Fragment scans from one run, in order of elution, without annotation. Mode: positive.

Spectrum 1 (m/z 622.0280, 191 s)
| m/z | rel. int. |
|---|---|
| 205.0147 | 13 |
| 246.9415 | 9 |
| 267.1145 | 19 |
| 274.9328 | 9 |
| 288.9479 | 14 |
| 294.9545 | 10 |
| 319.1107 | 11 |
| 329.0804 | 8 |
| 333.0941 | 10 |
| 337.2437 | 12 |
| 338.0711 | 13 |
| 347.1516 | 17 |
| 357.0109 | 10 |
| 359.0425 | 9 |
| 361.9707 | 5 |
| 377.0044 | 8 |
| 383.1388 | 11 |
| 396.1481 | 12 |
| 408.6849 | 13 |
| 415.9637 | 11 |
| 430.9913 | 10 |
| 435.9824 | 12 |
| 443.1245 | 9 |
| 450.0319 | 9 |
| 475.2141 | 12 |
| 475.9775 | 10 |
| 520.8991 | 8 |
| 521.0503 | 12 |
| 539.9919 | 15 |
| 541.9986 | 13 |
| 555.2202 | 7 |
| 558.0098 | 14 |
| 578.2429 | 11 |
| 579.1437 | 12 |
| 581.7528 | 8 |
| 622.0295 | 100 |

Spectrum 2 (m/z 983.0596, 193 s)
| m/z | rel. int. |
|---|---|
| 248.8065 | 5 |
| 334.8971 | 5 |
| 353.2763 | 10 |
| 367.1333 | 6 |
| 372.0766 | 8 |
| 436.9697 | 9 |
| 456.2522 | 8 |
| 462.9797 | 5 |
| 509.8271 | 6 |
| 518.7565 | 5 |
| 526.7316 | 6 |
| 552.2663 | 12 |
| 584.3591 | 7 |
| 589.9994 | 6 |
| 592.6652 | 7 |
| 595.9541 | 9 |
| 612.1972 | 7 |
| 614.2415 | 5 |
| 636.0012 | 5 |
| 636.7627 | 5 |
| 666.9093 | 6 |
| 677.8422 | 6 |
| 700.5436 | 5 |
| 701.1927 | 4 |
| 729.6827 | 6 |
| 741.7408 | 7 |
| 748.0458 | 7 |
| 770.0627 | 7 |
| 782.2497 | 6 |
| 805.3499 | 9 |
| 915.7458 | 5 |
| 922.0080 | 100 |
| 923.0024 | 32 |
| 938.4404 | 4 |
| 979.5175 | 6 |

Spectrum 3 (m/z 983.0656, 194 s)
| m/z | rel. int. |
|---|---|
| 215.1338 | 7 |
| 372.8780 | 6 |
| 490.1760 | 10 |
| 528.1169 | 9 |
| 581.8895 | 7 |
| 588.8052 | 4 |
| 610.0288 | 7 |
| 612.4827 | 7 |
| 628.6757 | 6 |
| 654.0076 | 4 |
| 664.1605 | 6 |
| 671.2336 | 7 |
| 697.4092 | 14 |
| 704.1904 | 7 |
| 720.4553 | 9 |
| 728.0555 | 9 |
| 732.6219 | 5 |
| 739.1294 | 9 |
| 742.7811 | 11 |
| 743.8524 | 6 |
| 751.0229 | 4 |
| 778.9999 | 7 |
| 780.8375 | 5 |
| 797.9808 | 8 |
| 807.1235 | 7 |
| 815.0753 | 5 |
| 815.7764 | 6 |
| 817.3794 | 5 |
| 821.1529 | 7 |
| 822.9487 | 8 |
| 840.8375 | 6 |
| 866.4208 | 8 |
| 880.2708 | 8 |
| 922.0106 | 100 |
| 923.0280 | 16 |
| 924.0037 | 8 |

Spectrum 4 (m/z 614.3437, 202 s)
| m/z | rel. int. |
|---|---|
| 245.1136 | 5 |
| 293.8720 | 3 |
| 303.1112 | 2 |
| 316.9795 | 2 |
| 346.9899 | 3 |
| 353.1230 | 2 |
| 353.9077 | 3 |
| 358.8375 | 3 |
| 367.1385 | 3 |
| 380.9563 | 4 |
| 429.0673 | 4 |
| 442.9102 | 2 |
| 450.4718 | 4 |
| 450.9435 | 3 |
| 456.1339 | 2 |
| 460.9422 | 2 |
| 469.4537 | 4 |
| 472.0709 | 4 |
| 472.8767 | 2 |
| 477.0858 | 4 |
| 500.0400 | 5 |
| 514.8416 | 2 |
| 552.8177 | 3 |
| 570.9709 | 3 |
| 580.2147 | 3 |
| 603.2906 | 2 |
| 614.3417 | 100 |

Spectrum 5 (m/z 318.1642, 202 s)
| m/z | rel. int. |
|---|---|
| 185.9824 | 100 |
| 218.1513 | 58 |
| 241.0776 | 48 |
| 261.0692 | 70 |
| 273.1134 | 48 |
| 280.9995 | 64 |
| 282.9952 | 62 |
| 287.1457 | 69 |
| 303.1105 | 54 |

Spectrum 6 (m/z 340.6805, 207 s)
| m/z | rel. int. |
|---|---|
| 199.1149 | 41 |
| 204.1016 | 31 |
| 236.0934 | 41 |
| 246.9757 | 30 |
| 247.9789 | 29 |
| 256.2611 | 34 |
| 265.0851 | 30 |
| 273.0526 | 23 |
| 298.0565 | 43 |
| 323.2098 | 22 |
| 327.2054 | 13 |
| 337.6776 | 46 |
| 339.1722 | 100 |

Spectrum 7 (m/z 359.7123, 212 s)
| m/z | rel. int. |
|---|---|
| 189.0440 | 30 |
| 197.1413 | 21 |
| 202.1065 | 90 |
| 205.1219 | 18 |
| 216.1219 | 100 |
| 217.1412 | 25 |
| 228.1209 | 18 |
| 228.9964 | 14 |
| 229.1266 | 22 |
| 246.1008 | 15 |
| 262.1203 | 34 |
| 277.0928 | 24 |
| 279.9796 | 14 |
| 284.1828 | 24 |
| 298.2373 | 20 |
| 310.7072 | 16 |
| 319.0833 | 12 |
| 319.9366 | 12 |
| 321.1180 | 40 |
| 324.2166 | 13 |
| 325.3534 | 7 |
| 328.2040 | 14 |
| 332.2151 | 16 |
| 337.1797 | 68 |
| 339.1214 | 18 |
| 341.1775 | 10 |
| 341.2483 | 25 |
| 344.1987 | 15 |

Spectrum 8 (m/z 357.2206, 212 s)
| m/z | rel. int. |
|---|---|
| 176.0909 | 13 |
| 184.1026 | 8 |
| 200.1509 | 19 |
| 202.1072 | 100 |
| 203.1270 | 9 |
| 216.0583 | 11 |
| 216.1238 | 68 |
| 218.1003 | 14 |
| 221.1257 | 16 |
| 227.1387 | 13 |
| 233.0734 | 10 |
| 239.1558 | 11 |
| 242.0907 | 15 |
| 242.1304 | 8 |
| 244.9987 | 16 |
| 245.1477 | 13 |
| 245.9537 | 14 |
| 260.0917 | 11 |
| 261.0674 | 12 |
| 264.1336 | 19 |
| 282.1945 | 14 |
| 285.0546 | 12 |
| 285.0963 | 9 |
| 286.1167 | 11 |
| 295.1010 | 10 |
| 318.9611 | 8 |
| 321.1310 | 10 |
| 324.2201 | 14 |
| 333.1614 | 17 |
| 337.1660 | 14 |
| 337.1949 | 21 |
| 339.2282 | 8 |
| 340.0312 | 15 |
| 341.2457 | 29 |
| 355.2134 | 11 |

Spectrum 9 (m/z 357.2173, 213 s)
| m/z | rel. int. |
|---|---|
| 190.9951 | 7 |
| 192.1065 | 5 |
| 196.9763 | 6 |
| 202.1094 | 31 |
| 202.1411 | 7 |
| 203.1127 | 11 |
| 209.1627 | 6 |
| 216.1213 | 100 |
| 226.9959 | 5 |
| 232.9562 | 8 |
| 242.0725 | 4 |
| 242.1369 | 15 |
| 270.0080 | 5 |
| 296.1642 | 11 |
| 297.1578 | 7 |
| 298.1908 | 7 |
| 300.2071 | 8 |
| 303.0750 | 6 |
| 303.1115 | 5 |
| 309.1092 | 11 |
| 324.2174 | 15 |
| 326.2040 | 11 |
| 347.1369 | 10 |
| 355.2912 | 8 |

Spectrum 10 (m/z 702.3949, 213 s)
| m/z | rel. int. |
|---|---|
| 245.0060 | 12 |
| 286.9706 | 14 |
| 298.9236 | 11 |
| 353.1837 | 14 |
| 374.8313 | 8 |
| 387.9547 | 9 |
| 399.2482 | 14 |
| 419.9353 | 9 |
| 421.9366 | 16 |
| 431.2180 | 10 |
| 437.0619 | 9 |
| 469.8871 | 17 |
| 483.7054 | 20 |
| 484.8835 | 15 |
| 488.0291 | 8 |
| 490.5974 | 13 |
| 492.0536 | 16 |
| 494.7885 | 9 |
| 494.9694 | 13 |
| 507.9252 | 12 |
| 514.1822 | 15 |
| 537.0922 | 13 |
| 540.7590 | 17 |
| 542.7982 | 14 |
| 548.9500 | 9 |
| 561.1663 | 10 |
| 577.1058 | 10 |
| 588.1880 | 13 |
| 597.7228 | 8 |
| 615.2017 | 16 |
| 626.0881 | 9 |
| 641.3745 | 14 |
| 684.7242 | 16 |
| 692.9630 | 10 |
| 694.8315 | 9 |
| 702.3963 | 100 |

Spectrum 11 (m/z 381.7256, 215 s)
| m/z | rel. int. |
|---|---|
| 214.9139 | 45 |
| 225.1702 | 59 |
| 240.1051 | 46 |
| 245.0731 | 66 |
| 251.0823 | 77 |
| 277.0941 | 66 |
| 284.1212 | 62 |
| 287.1475 | 55 |
| 288.0801 | 93 |
| 306.1413 | 89 |
| 307.9823 | 88 |
| 329.1290 | 52 |
| 332.2211 | 52 |
| 339.2150 | 100 |
| 344.1631 | 63 |
| 344.9092 | 80 |
| 348.1729 | 46 |
| 359.1834 | 68 |
| 359.6824 | 60 |
| 360.6744 | 88 |
| 365.1482 | 72 |
| 375.1982 | 58 |

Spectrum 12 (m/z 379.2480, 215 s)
| m/z | rel. int. |
|---|---|
| 212.2103 | 62 |
| 218.0961 | 74 |
| 227.0940 | 41 |
| 233.0684 | 55 |
| 233.1022 | 84 |
| 240.1107 | 74 |
| 249.1165 | 62 |
| 262.1190 | 93 |
| 277.1003 | 46 |
| 294.9224 | 41 |
| 301.0525 | 65 |
| 303.1245 | 83 |
| 306.0829 | 39 |
| 321.1150 | 93 |
| 321.1740 | 69 |
| 322.2150 | 55 |
| 323.8542 | 55 |
| 327.1978 | 56 |
| 331.1729 | 98 |
| 347.2010 | 100 |
| 351.8992 | 54 |
| 359.6823 | 74 |
| 365.1453 | 74 |
| 376.1979 | 44 |
| 377.2682 | 47 |

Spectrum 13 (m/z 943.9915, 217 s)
| m/z | rel. int. |
|---|---|
| 189.0284 | 9 |
| 223.0917 | 13 |
| 293.0425 | 6 |
| 319.2202 | 11 |
| 340.9297 | 5 |
| 353.9373 | 8 |
| 422.9226 | 9 |
| 440.6877 | 7 |
| 467.0306 | 7 |
| 489.4901 | 13 |
| 500.1213 | 7 |
| 504.1726 | 9 |
| 539.9708 | 7 |
| 543.1555 | 10 |
| 549.1881 | 6 |
| 555.7181 | 5 |
| 581.2946 | 8 |
| 640.7944 | 9 |
| 666.9734 | 6 |
| 682.7072 | 5 |
| 694.1698 | 7 |
| 729.1682 | 4 |
| 761.0284 | 6 |
| 761.5483 | 7 |
| 782.0930 | 6 |
| 802.2758 | 5 |
| 821.9635 | 6 |
| 822.9673 | 8 |
| 825.5859 | 6 |
| 836.9278 | 6 |
| 840.0400 | 5 |
| 921.5013 | 7 |
| 943.9910 | 100 |

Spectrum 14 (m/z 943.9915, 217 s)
| m/z | rel. int. |
|---|---|
| 206.0598 | 9 |
| 337.1105 | 9 |
| 340.1459 | 12 |
| 341.0622 | 17 |
| 373.4313 | 13 |
| 448.7721 | 16 |
| 525.2084 | 12 |
| 551.2162 | 12 |
| 566.9963 | 11 |
| 589.0518 | 13 |
| 596.7256 | 13 |
| 597.1730 | 9 |
| 613.9792 | 9 |
| 616.8389 | 9 |
| 618.0955 | 12 |
| 624.7592 | 12 |
| 649.7156 | 9 |
| 650.3442 | 19 |
| 676.8757 | 11 |
| 685.2317 | 11 |
| 688.1973 | 11 |
| 705.7919 | 13 |
| 731.0765 | 9 |
| 739.0279 | 9 |
| 739.5539 | 9 |
| 739.8389 | 9 |
| 743.8851 | 13 |
| 752.5699 | 11 |
| 752.8787 | 10 |
| 781.0566 | 12 |
| 815.0008 | 13 |
| 830.3893 | 12 |
| 842.9810 | 11 |
| 859.3246 | 15 |
| 867.3900 | 10 |
| 943.9839 | 100 |

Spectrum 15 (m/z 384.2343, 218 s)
| m/z | rel. int. |
|---|---|
| 178.1194 | 7 |
| 183.1514 | 30 |
| 205.1327 | 100 |
| 223.1475 | 6 |
| 236.9950 | 7 |
| 237.1245 | 5 |
| 248.1050 | 5 |
| 255.2084 | 4 |
| 295.1391 | 5 |
| 303.1766 | 4 |
| 337.1943 | 7 |
| 342.9531 | 7 |
| 364.9580 | 5 |
| 367.2248 | 5 |

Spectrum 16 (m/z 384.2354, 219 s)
| m/z | rel. int. |
|---|---|
| 183.1505 | 65 |
| 184.1555 | 7 |
| 205.1327 | 100 |
| 230.1140 | 4 |
| 239.1140 | 4 |
| 249.9677 | 4 |
| 367.2260 | 4 |

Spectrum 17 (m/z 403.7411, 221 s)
| m/z | rel. int. |
|---|---|
| 195.0282 | 45 |
| 208.0354 | 47 |
| 221.1130 | 26 |
| 221.1448 | 36 |
| 237.9825 | 45 |
| 247.9979 | 34 |
| 252.9592 | 50 |
| 262.1223 | 81 |
| 266.1307 | 37 |
| 277.0929 | 33 |
| 278.9490 | 26 |
| 302.9947 | 100 |
| 330.9091 | 60 |
| 331.1647 | 58 |
| 331.2022 | 45 |
| 344.2288 | 47 |
| 352.9030 | 58 |
| 379.1779 | 45 |
| 379.2230 | 17 |
| 402.2343 | 31 |

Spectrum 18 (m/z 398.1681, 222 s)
| m/z | rel. int. |
|---|---|
| 175.1130 | 9 |
| 181.0099 | 7 |
| 200.1851 | 3 |
| 214.1563 | 5 |
| 224.0238 | 2 |
| 225.0946 | 4 |
| 225.1325 | 5 |
| 227.0987 | 6 |
| 237.0789 | 8 |
| 238.2079 | 5 |
| 242.1485 | 5 |
| 249.0456 | 6 |
| 254.1581 | 2 |
| 263.1597 | 6 |
| 271.1779 | 6 |
| 276.9799 | 5 |
| 282.8974 | 8 |
| 291.9672 | 5 |
| 299.1388 | 11 |
| 300.2453 | 4 |
| 304.9920 | 7 |
| 313.2187 | 6 |
| 338.1570 | 5 |
| 338.2317 | 6 |
| 355.2350 | 5 |
| 396.1709 | 4 |
| 396.2046 | 8 |
| 398.1677 | 100 |

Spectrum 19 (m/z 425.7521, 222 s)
| m/z | rel. int. |
|---|---|
| 202.1106 | 100 |
| 242.9534 | 48 |
| 271.0508 | 52 |
| 278.9795 | 46 |
| 284.1364 | 52 |
| 292.9349 | 48 |
| 298.1892 | 59 |
| 313.9877 | 55 |
| 324.1210 | 59 |
| 331.1695 | 52 |
| 332.0869 | 47 |
| 334.9531 | 74 |
| 348.9854 | 54 |
| 349.1739 | 58 |
| 364.9573 | 48 |
| 379.2393 | 54 |
| 382.9942 | 60 |
| 385.1713 | 54 |
| 392.1902 | 53 |
| 403.2035 | 49 |
| 404.7032 | 49 |
| 420.2414 | 57 |
| 422.2411 | 52 |
| 423.1655 | 48 |

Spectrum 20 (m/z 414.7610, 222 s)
| m/z | rel. int. |
|---|---|
| 177.1083 | 65 |
| 207.9364 | 38 |
| 233.0784 | 100 |
| 247.0778 | 26 |
| 250.1659 | 32 |
| 251.0585 | 35 |
| 261.1395 | 48 |
| 268.9569 | 27 |
| 279.1165 | 35 |
| 286.0646 | 33 |
| 290.9019 | 27 |
| 295.1953 | 38 |
| 303.1407 | 36 |
| 307.0811 | 29 |
| 313.2076 | 29 |
| 316.0751 | 60 |
| 329.1733 | 13 |
| 332.9641 | 55 |
| 340.9754 | 46 |
| 341.9842 | 45 |
| 342.9786 | 33 |
| 360.8580 | 57 |
| 368.9318 | 41 |
| 375.2002 | 59 |
| 397.0235 | 30 |
| 399.1991 | 17 |

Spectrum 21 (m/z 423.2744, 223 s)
| m/z | rel. int. |
|---|---|
| 197.0962 | 47 |
| 228.1246 | 62 |
| 236.0862 | 92 |
| 240.0905 | 67 |
| 243.1585 | 64 |
| 246.8686 | 61 |
| 251.0492 | 58 |
| 251.0825 | 58 |
| 271.1305 | 81 |
| 277.1601 | 63 |
| 283.1157 | 82 |
| 283.1758 | 64 |
| 284.1356 | 69 |
| 284.8514 | 64 |
| 287.0996 | 63 |
| 290.9785 | 76 |
| 296.1249 | 97 |
| 299.0033 | 64 |
| 301.0290 | 61 |
| 306.1477 | 58 |
| 322.9954 | 100 |
| 327.1091 | 87 |
| 337.1763 | 53 |
| 338.1983 | 75 |
| 347.1412 | 61 |
| 372.2302 | 57 |
| 378.1606 | 84 |
| 381.1617 | 61 |
| 403.2182 | 73 |
| 403.7164 | 57 |
| 420.2498 | 80 |
| 421.2087 | 49 |

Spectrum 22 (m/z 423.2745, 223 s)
| m/z | rel. int. |
|---|---|
| 178.1163 | 23 |
| 203.1128 | 26 |
| 213.1205 | 24 |
| 225.0941 | 39 |
| 233.0823 | 33 |
| 236.1374 | 27 |
| 239.1433 | 42 |
| 240.9865 | 22 |
| 251.1263 | 22 |
| 256.0386 | 25 |
| 256.2664 | 31 |
| 258.9448 | 26 |
| 273.0965 | 26 |
| 277.0961 | 32 |
| 281.0026 | 21 |
| 281.1104 | 23 |
| 287.0861 | 38 |
| 297.9721 | 30 |
| 306.1616 | 31 |
| 315.1584 | 35 |
| 327.1262 | 52 |
| 335.9496 | 32 |
| 351.8094 | 23 |
| 355.0795 | 23 |
| 362.9820 | 22 |
| 366.1472 | 23 |
| 376.1972 | 24 |
| 386.0520 | 24 |
| 389.0787 | 22 |
| 397.2464 | 29 |
| 403.2132 | 100 |
| 406.1076 | 25 |
| 421.1909 | 22 |
| 421.2199 | 38 |

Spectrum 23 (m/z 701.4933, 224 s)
| m/z | rel. int. |
|---|---|
| 253.0690 | 5 |
| 306.8215 | 7 |
| 363.1645 | 6 |
| 376.0025 | 6 |
| 378.9162 | 10 |
| 389.0451 | 5 |
| 397.9281 | 5 |
| 410.9507 | 7 |
| 412.9160 | 5 |
| 414.9301 | 4 |
| 419.1122 | 5 |
| 420.0687 | 10 |
| 434.8596 | 5 |
| 444.2456 | 6 |
| 451.9910 | 5 |
| 465.0039 | 7 |
| 469.9381 | 7 |
| 477.4055 | 5 |
| 482.9213 | 4 |
| 494.2295 | 6 |
| 508.7003 | 6 |
| 513.2020 | 4 |
| 520.4391 | 7 |
| 532.8665 | 4 |
| 546.9141 | 5 |
| 549.1302 | 4 |
| 562.9500 | 4 |
| 563.8573 | 5 |
| 571.0782 | 6 |
| 592.8350 | 4 |
| 606.9712 | 5 |
| 630.1137 | 4 |
| 644.8051 | 5 |
| 648.9147 | 6 |
| 652.0123 | 5 |
| 701.4949 | 100 |

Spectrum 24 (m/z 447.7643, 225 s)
| m/z | rel. int. |
|---|---|
| 193.0820 | 36 |
| 247.0973 | 38 |
| 249.0370 | 42 |
| 262.1235 | 100 |
| 268.1455 | 44 |
| 272.9967 | 80 |
| 280.0197 | 42 |
| 284.9877 | 32 |
| 293.0788 | 32 |
| 309.1646 | 40 |
| 333.0440 | 48 |
| 333.9844 | 34 |
| 345.9749 | 37 |
| 353.2451 | 29 |
| 366.0414 | 53 |
| 376.9609 | 38 |
| 403.2120 | 30 |
| 425.2297 | 28 |
| 425.7157 | 46 |
| 435.2169 | 34 |
| 445.2171 | 35 |

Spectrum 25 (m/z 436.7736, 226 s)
| m/z | rel. int. |
|---|---|
| 177.1199 | 100 |
| 248.0244 | 22 |
| 251.9137 | 26 |
| 260.9724 | 57 |
| 262.1038 | 82 |
| 262.2127 | 27 |
| 269.9418 | 52 |
| 287.1507 | 50 |
| 305.1579 | 46 |
| 317.0861 | 78 |
| 326.1539 | 87 |
| 343.0092 | 81 |
| 367.0542 | 63 |
| 379.2156 | 55 |
| 390.1271 | 42 |
| 391.1946 | 35 |
| 396.9229 | 43 |
| 399.0147 | 76 |
| 408.0722 | 68 |
| 417.1896 | 78 |
| 420.0335 | 40 |
| 434.2457 | 43 |
| 435.2311 | 27 |

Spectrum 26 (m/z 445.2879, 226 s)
| m/z | rel. int. |
|---|---|
| 186.1091 | 62 |
| 202.1104 | 43 |
| 216.1285 | 43 |
| 231.1428 | 46 |
| 234.1784 | 43 |
| 238.9645 | 36 |
| 258.1303 | 42 |
| 281.9597 | 41 |
| 286.1854 | 35 |
| 286.8032 | 29 |
| 294.9417 | 46 |
| 303.0135 | 45 |
| 313.1654 | 30 |
| 318.1169 | 30 |
| 327.0077 | 47 |
| 331.1647 | 39 |
| 332.1812 | 33 |
| 337.2115 | 36 |
| 352.0707 | 42 |
| 353.1914 | 34 |
| 359.1968 | 28 |
| 359.6837 | 45 |
| 372.0362 | 30 |
| 391.0844 | 31 |
| 393.2856 | 35 |
| 397.2636 | 28 |
| 409.1980 | 23 |
| 425.2284 | 100 |
| 443.2135 | 29 |

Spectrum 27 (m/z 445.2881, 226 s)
| m/z | rel. int. |
|---|---|
| 193.0881 | 76 |
| 199.0907 | 100 |
| 203.9932 | 38 |
| 229.0891 | 49 |
| 261.1276 | 54 |
| 262.9559 | 77 |
| 277.0884 | 67 |
| 285.0472 | 50 |
| 293.1470 | 57 |
| 303.1400 | 49 |
| 308.9437 | 53 |
| 314.9507 | 49 |
| 316.8608 | 51 |
| 375.1830 | 70 |
| 390.1649 | 58 |
| 410.1994 | 40 |
| 421.9092 | 49 |
| 425.1695 | 52 |
| 425.2192 | 43 |
| 425.7212 | 70 |
| 430.7567 | 63 |
| 437.2458 | 83 |

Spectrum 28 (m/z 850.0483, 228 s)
| m/z | rel. int. |
|---|---|
| 238.0671 | 6 |
| 334.9966 | 6 |
| 363.1922 | 6 |
| 424.7981 | 5 |
| 490.7475 | 4 |
| 490.9600 | 9 |
| 497.2185 | 5 |
| 541.1095 | 5 |
| 541.7116 | 5 |
| 544.8591 | 4 |
| 570.3403 | 5 |
| 582.0081 | 4 |
| 594.9018 | 7 |
| 606.9793 | 5 |
| 618.4033 | 5 |
| 629.2093 | 5 |
| 634.8785 | 5 |
| 637.4584 | 6 |
| 645.9595 | 5 |
| 648.1299 | 7 |
| 649.0902 | 5 |
| 663.5840 | 6 |
| 668.7594 | 4 |
| 670.2175 | 8 |
| 674.7176 | 5 |
| 694.0018 | 4 |
| 700.8234 | 5 |
| 705.0722 | 5 |
| 725.9622 | 8 |
| 752.4851 | 5 |
| 768.4607 | 4 |
| 776.9022 | 6 |
| 793.3479 | 5 |
| 808.0031 | 100 |
| 809.0019 | 21 |
| 809.9833 | 7 |

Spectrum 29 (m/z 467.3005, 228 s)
| m/z | rel. int. |
|---|---|
| 177.1079 | 35 |
| 178.9471 | 64 |
| 221.1399 | 47 |
| 225.0404 | 42 |
| 232.9908 | 57 |
| 249.1174 | 56 |
| 251.1079 | 56 |
| 258.9561 | 56 |
| 263.0320 | 70 |
| 265.1679 | 43 |
| 295.1915 | 48 |
| 302.9341 | 70 |
| 306.1935 | 60 |
| 318.0044 | 46 |
| 320.9793 | 49 |
| 324.1477 | 50 |
| 357.7976 | 45 |
| 368.8444 | 34 |
| 375.1928 | 53 |
| 381.9484 | 52 |
| 390.9260 | 41 |
| 407.2075 | 48 |
| 419.2350 | 34 |
| 430.3667 | 46 |
| 437.2462 | 91 |
| 441.2730 | 44 |
| 447.2264 | 100 |
| 447.7288 | 60 |
| 450.2329 | 34 |
| 451.1929 | 69 |
| 453.2182 | 91 |
| 454.2017 | 46 |

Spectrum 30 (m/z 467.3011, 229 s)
| m/z | rel. int. |
|---|---|
| 177.1102 | 69 |
| 177.1694 | 35 |
| 206.1121 | 34 |
| 221.1385 | 100 |
| 227.9795 | 55 |
| 239.1461 | 69 |
| 240.1069 | 37 |
| 253.1440 | 45 |
| 257.9980 | 45 |
| 261.1286 | 42 |
| 273.0509 | 27 |
| 276.0926 | 30 |
| 291.0161 | 37 |
| 294.8998 | 35 |
| 302.2155 | 30 |
| 313.1617 | 25 |
| 331.1622 | 29 |
| 335.1703 | 42 |
| 364.1552 | 45 |
| 374.8307 | 29 |
| 379.8891 | 25 |
| 380.3849 | 34 |
| 391.1872 | 22 |
| 413.2708 | 34 |
| 435.2176 | 41 |
| 438.1693 | 24 |
| 447.2310 | 44 |
| 447.7339 | 30 |

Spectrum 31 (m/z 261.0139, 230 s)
| m/z | rel. int. |
|---|---|
| 167.9911 | 6 |
| 186.1303 | 15 |
| 198.9912 | 9 |
| 202.1552 | 6 |
| 209.0510 | 7 |
| 235.0177 | 9 |
| 244.1109 | 100 |
| 245.1185 | 18 |

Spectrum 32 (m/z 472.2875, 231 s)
| m/z | rel. int. |
|---|---|
| 197.0951 | 34 |
| 221.1395 | 60 |
| 230.1209 | 72 |
| 245.0796 | 38 |
| 261.0386 | 42 |
| 266.9759 | 43 |
| 290.0175 | 40 |
| 300.0407 | 39 |
| 314.0968 | 27 |
| 315.9226 | 57 |
| 317.2097 | 48 |
| 326.0023 | 47 |
| 327.0741 | 28 |
| 329.2032 | 56 |
| 335.7832 | 57 |
| 336.0552 | 70 |
| 346.0517 | 44 |
| 366.1415 | 32 |
| 386.9702 | 28 |
| 397.9091 | 22 |
| 413.1425 | 49 |
| 431.9963 | 69 |
| 435.1607 | 52 |
| 448.2654 | 77 |
| 469.2499 | 100 |

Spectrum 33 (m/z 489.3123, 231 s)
| m/z | rel. int. |
|---|---|
| 184.9816 | 70 |
| 199.0815 | 44 |
| 207.0932 | 51 |
| 218.0876 | 100 |
| 247.0205 | 49 |
| 267.1923 | 88 |
| 269.0362 | 75 |
| 283.1803 | 79 |
| 288.2063 | 66 |
| 296.8679 | 82 |
| 308.1935 | 53 |
| 311.0168 | 52 |
| 321.1227 | 56 |
| 331.2091 | 58 |
| 332.1265 | 90 |
| 343.9760 | 52 |
| 357.9583 | 68 |
| 363.0250 | 45 |
| 375.1989 | 57 |
| 376.9240 | 50 |
| 391.0350 | 42 |
| 416.8656 | 48 |
| 420.2258 | 78 |
| 443.2368 | 42 |
| 457.0556 | 73 |
| 465.0340 | 53 |
| 469.2301 | 71 |
| 474.2863 | 51 |
| 487.2895 | 73 |

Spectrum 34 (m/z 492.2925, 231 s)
| m/z | rel. int. |
|---|---|
| 221.1362 | 95 |
| 226.1166 | 61 |
| 232.8548 | 61 |
| 240.1194 | 46 |
| 284.1419 | 50 |
| 299.9751 | 50 |
| 306.1602 | 100 |
| 337.0308 | 67 |
| 338.2080 | 49 |
| 349.1796 | 48 |
| 375.2668 | 44 |
| 391.2015 | 42 |
| 393.2122 | 58 |
| 397.7373 | 51 |
| 401.2147 | 73 |
| 409.2281 | 45 |
| 419.2181 | 48 |
| 421.2027 | 47 |
| 429.3716 | 44 |
| 443.9337 | 47 |
| 469.2452 | 63 |
| 469.7453 | 65 |
| 473.2786 | 46 |
| 488.4316 | 42 |

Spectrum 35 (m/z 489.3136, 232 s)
| m/z | rel. int. |
|---|---|
| 229.1554 | 72 |
| 239.1575 | 91 |
| 243.9746 | 79 |
| 251.1248 | 61 |
| 265.1660 | 74 |
| 284.1370 | 86 |
| 286.8868 | 75 |
| 288.9709 | 96 |
| 306.9662 | 73 |
| 327.9526 | 61 |
| 334.0103 | 69 |
| 352.9645 | 58 |
| 357.2289 | 63 |
| 360.0366 | 64 |
| 372.1923 | 92 |
| 384.8330 | 71 |
| 387.0037 | 78 |
| 387.0771 | 86 |
| 388.8759 | 71 |
| 395.0760 | 62 |
| 398.9339 | 57 |
| 412.9896 | 57 |
| 442.2247 | 64 |
| 444.1465 | 79 |
| 446.7975 | 100 |
| 447.0742 | 58 |
| 452.1519 | 87 |

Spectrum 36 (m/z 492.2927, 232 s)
| m/z | rel. int. |
|---|---|
| 188.1047 | 100 |
| 199.0887 | 48 |
| 221.1354 | 62 |
| 237.1122 | 47 |
| 251.0910 | 56 |
| 260.9522 | 62 |
| 272.9828 | 69 |
| 283.1843 | 64 |
| 300.0178 | 67 |
| 322.1220 | 47 |
| 342.9536 | 52 |
| 350.7722 | 51 |
| 362.0015 | 82 |
| 370.8942 | 50 |
| 392.9884 | 73 |
| 407.0267 | 66 |
| 413.2047 | 55 |
| 437.0662 | 47 |
| 463.2634 | 70 |
| 478.3036 | 54 |

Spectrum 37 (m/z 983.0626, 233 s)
| m/z | rel. int. |
|---|---|
| 225.1329 | 9 |
| 381.9808 | 5 |
| 482.0200 | 5 |
| 525.1680 | 6 |
| 541.9232 | 9 |
| 549.1760 | 5 |
| 575.8495 | 8 |
| 664.5573 | 7 |
| 671.6734 | 7 |
| 677.7908 | 10 |
| 683.1075 | 11 |
| 689.1528 | 10 |
| 699.0506 | 6 |
| 715.7219 | 6 |
| 723.1949 | 6 |
| 734.8835 | 6 |
| 739.7088 | 7 |
| 750.6168 | 6 |
| 761.8621 | 5 |
| 766.9766 | 5 |
| 768.7783 | 6 |
| 771.0699 | 8 |
| 773.6707 | 10 |
| 783.8246 | 8 |
| 785.2216 | 12 |
| 808.2361 | 8 |
| 810.6229 | 6 |
| 828.8105 | 5 |
| 839.8864 | 7 |
| 850.0038 | 5 |
| 853.9191 | 6 |
| 922.0140 | 100 |
| 923.0099 | 37 |
| 923.9859 | 9 |
| 943.9786 | 6 |
| 944.2225 | 5 |

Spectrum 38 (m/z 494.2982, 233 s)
| m/z | rel. int. |
|---|---|
| 192.1662 | 10 |
| 203.9671 | 37 |
| 243.1201 | 21 |
| 258.0984 | 20 |
| 277.0230 | 17 |
| 278.9581 | 9 |
| 322.2194 | 25 |
| 329.9803 | 22 |
| 333.9290 | 34 |
| 338.1080 | 12 |
| 342.9356 | 30 |
| 346.8953 | 15 |
| 350.9445 | 17 |
| 351.1980 | 39 |
| 367.9815 | 19 |
| 393.2145 | 40 |
| 394.9901 | 24 |
| 396.8372 | 22 |
| 402.0786 | 31 |
| 402.2108 | 23 |
| 402.8125 | 23 |
| 420.0267 | 19 |
| 424.6774 | 14 |
| 473.8313 | 9 |
| 490.3015 | 20 |
| 491.2630 | 46 |
| 491.7645 | 100 |

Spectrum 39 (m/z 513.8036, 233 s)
| m/z | rel. int. |
|---|---|
| 168.8563 | 65 |
| 199.0557 | 61 |
| 231.1154 | 62 |
| 257.1237 | 77 |
| 264.9759 | 73 |
| 267.9508 | 71 |
| 272.8952 | 61 |
| 321.2190 | 77 |
| 328.9572 | 63 |
| 335.9906 | 100 |
| 348.1683 | 64 |
| 349.1795 | 64 |
| 369.1430 | 100 |
| 385.1847 | 88 |
| 385.8550 | 79 |
| 392.1180 | 88 |
| 401.0493 | 61 |
| 406.9775 | 73 |
| 430.2620 | 73 |
| 456.8443 | 73 |
| 479.2478 | 76 |
| 491.2625 | 90 |

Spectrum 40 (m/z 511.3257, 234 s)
| m/z | rel. int. |
|---|---|
| 212.9753 | 65 |
| 223.1654 | 82 |
| 225.0207 | 53 |
| 227.1653 | 54 |
| 243.2327 | 68 |
| 281.0837 | 84 |
| 312.9945 | 50 |
| 315.0927 | 46 |
| 326.9885 | 55 |
| 331.1714 | 90 |
| 333.1297 | 48 |
| 342.9011 | 51 |
| 348.9661 | 47 |
| 350.9835 | 43 |
| 361.1872 | 58 |
| 375.2115 | 57 |
| 396.9569 | 59 |
| 433.2324 | 59 |
| 437.2257 | 100 |
| 449.9876 | 49 |
| 470.2599 | 49 |
| 479.3262 | 69 |
| 489.8962 | 45 |
| 489.9912 | 70 |
| 491.0814 | 81 |
| 496.3166 | 71 |

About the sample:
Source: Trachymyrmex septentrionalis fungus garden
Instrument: maXis
Run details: extract: dichloromethane/methanol; material: fungus garden; method: C18 reversed phase, ESI, maXis Q-TOF
Title: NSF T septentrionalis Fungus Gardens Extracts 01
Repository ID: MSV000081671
